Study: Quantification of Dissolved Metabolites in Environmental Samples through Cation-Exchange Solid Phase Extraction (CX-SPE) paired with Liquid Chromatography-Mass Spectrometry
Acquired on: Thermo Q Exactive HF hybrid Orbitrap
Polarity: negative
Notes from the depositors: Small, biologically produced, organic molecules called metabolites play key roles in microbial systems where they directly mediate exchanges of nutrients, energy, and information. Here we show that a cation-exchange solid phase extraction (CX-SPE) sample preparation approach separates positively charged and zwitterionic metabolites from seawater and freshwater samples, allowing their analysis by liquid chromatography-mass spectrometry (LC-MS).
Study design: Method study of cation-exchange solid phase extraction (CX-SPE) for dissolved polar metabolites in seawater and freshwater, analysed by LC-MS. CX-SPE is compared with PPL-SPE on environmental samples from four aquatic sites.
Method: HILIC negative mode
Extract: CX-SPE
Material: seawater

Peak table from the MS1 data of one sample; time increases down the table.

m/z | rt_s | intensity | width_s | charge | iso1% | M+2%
244.084 | 1153 | 4.3e4 | 34 | - | - | -
112.051 | 1153 | 4.2e4 | 57 | - | - | -
230.069 | 1153 | 4.2e4 | 61 | - | - | -
125.899 | 1154 | 5.3e4 | 8 | - | - | -
112.014 | 1154 | 4.5e4 | 9 | - | - | -
212.018 | 1155 | 6.4e4 | 35 | - | - | -
92.049 | 1158 | 1.6e5 | 258 | - | - | -
139.006 | 1158 | 7.6e4 | 17 | - | - | -
173.035 | 1158 | 5.8e4 | 17 | - | - | -
131.043 | 1158 | 4.0e4 | 43 | - | - | -
61.001 | 1159 | 2.6e5 | 11 | - | - | -
141.000 | 1159 | 1.2e5 | 35 | - | - | -
84.027 | 1160 | 7.4e4 | 48 | - | - | -
182.047 | 1160 | 4.1e4 | 13 | - | - | -
123.019 | 1160 | 9.9e4 | 57 | - | - | -
94.004 | 1160 | 9.8e4 | 15 | - | - | -
126.030 | 1160 | 7.6e4 | 6 | - | - | -
164.057 | 1160 | 4.6e4 | 12 | - | - | -
84.044 | 1160 | 4.2e4 | 22 | - | - | -
172.070 | 1160 | 4.1e4 | 51 | - | - | -
246.100 | 1160 | 4.0e4 | 20 | - | - | -
178.062 | 1161 | 1.0e5 | 18 | - | - | -
242.105 | 1161 | 5.1e4 | 23 | - | - | -
125.899 | 1161 | 4.7e4 | 12 | - | - | -
112.003 | 1161 | 4.1e4 | 64 | - | - | -
158.055 | 1161 | 4.0e4 | 56 | - | - | -
61.996 | 1162 | 2.7e5 | 11 | - | - | -
119.024 | 1162 | 2.1e5 | 53 | - | - | -
156.056 | 1162 | 8.2e4 | 10 | - | - | -
237.090 | 1162 | 5.5e4 | 14 | - | - | -
93.017 | 1162 | 4.1e4 | 34 | - | - | -
185.046 | 1163 | 5.5e4 | 16 | - | - | -
126.019 | 1163 | 4.8e4 | 20 | - | - | -
119.035 | 1163 | 4.7e4 | 27 | - | - | -
121.059 | 1163 | 4.5e4 | 16 | - | - | -
180.041 | 1163 | 4.3e4 | 38 | - | - | -
370.864 | 1164 | 7.8e4 | 93 | - | - | -
157.011 | 1165 | 6.2e4 | 24 | - | - | -
125.899 | 1165 | 5.3e4 | 35 | - | - | -
113.023 | 1166 | 4.4e4 | 19 | - | - | -
61.036 | 1167 | 5.7e4 | 12 | - | - | -
102.055 | 1168 | 5.4e4 | 11 | - | - | -
114.935 | 1169 | 8.0e4 | 11 | - | - | -
225.004 | 1171 | 4.7e4 | 13 | - | - | -
61.005 | 1175 | 4.4e4 | 9 | - | - | -
76.987 | 1176 | 1.2e5 | 4 | - | - | -
114.935 | 1177 | 8.5e4 | 12 | - | - | -
244.976 | 1177 | 6.3e4 | 17 | - | - | -
61.009 | 1179 | 4.2e4 | 12 | - | - | -
61.997 | 1181 | 2.2e5 | 4 | - | - | -
139.006 | 1181 | 7.9e4 | 80 | - | - | -
205.986 | 1182 | 4.1e4 | 13 | - | - | -
61.002 | 1185 | 2.1e5 | 8 | - | - | -
182.490 | 1185 | 4.6e4 | 14 | - | - | -
96.987 | 1186 | 5.0e4 | 121 | - | - | -
114.935 | 1189 | 7.3e4 | 11 | - | - | -
199.074 | 1189 | 4.3e4 | 12 | - | - | -
96.976 | 1190 | 3.2e5 | 41 | - | - | -
61.996 | 1194 | 2.2e5 | 9 | - | - | -
169.098 | 1195 | 8.3e4 | 383 | - | - | -
123.019 | 1196 | 1.1e5 | 6 | - | - | -
99.055 | 1198 | 8.4e4 | 122 | - | - | -
114.935 | 1199 | 7.5e4 | 6 | - | - | -
89.023 | 1203 | 6.8e4 | 85 | - | - | -
61.002 | 1204 | 2.2e5 | 9 | - | - | -
61.027 | 1204 | 5.8e4 | 25 | - | - | -
61.036 | 1207 | 5.8e4 | 20 | - | - | -
123.067 | 1207 | 4.4e4 | 39 | - | - | -
103.039 | 1207 | 4.2e4 | 21 | - | - | -
127.050 | 1208 | 1.2e5 | 49 | - | - | -
94.040 | 1208 | 6.1e4 | 12 | - | - | -
244.084 | 1208 | 5.7e4 | 16 | - | - | -
110.071 | 1208 | 4.4e4 | 15 | - | - | -
163.070 | 1208 | 4.4e4 | 11 | - | - | -
136.014 | 1208 | 4.2e4 | 8 | - | - | -
189.041 | 1208 | 4.1e4 | 7 | - | - | -
144.020 | 1208 | 4.1e4 | 50 | - | - | -
137.071 | 1208 | 4.1e4 | 17 | - | - | -
164.057 | 1208 | 4.1e4 | 18 | - | - | -
400.869 | 1209 | 1.8e5 | 189 | - | - | -
114.935 | 1209 | 8.1e4 | 8 | - | - | -
119.035 | 1209 | 4.4e4 | 16 | - | - | -
123.901 | 1210 | 1.5e5 | 169 | - | - | -
232.925 | 1210 | 9.7e4 | 180 | - | - | -
174.954 | 1210 | 7.8e4 | 139 | - | - | -
125.899 | 1210 | 6.1e4 | 17 | - | - | -
170.047 | 1211 | 5.0e4 | 53 | - | - | -
141.000 | 1213 | 1.2e5 | 82 | - | - | -
157.011 | 1214 | 5.3e4 | 37 | - | - | -
330.871 | 1214 | 1.0e5 | 72 | - | - | -
148.112 | 1215 | 5.9e4 | 95 | - | - | -
310.878 | 1217 | 7.7e4 | 103 | - | - | -
224.094 | 1217 | 4.4e4 | 17 | - | - | -
212.018 | 1218 | 7.1e4 | 38 | - | - | -
506.833 | 1218 | 5.5e4 | 69 | - | - | -
103.039 | 1218 | 4.1e4 | 11 | - | - | -
107.037 | 1219 | 7.4e4 | 8 | - | - | -
436.835 | 1219 | 6.8e4 | 23 | - | - | -
347.886 | 1219 | 5.4e4 | 24 | - | - | -
158.072 | 1220 | 7.5e4 | 5 | - | - | -
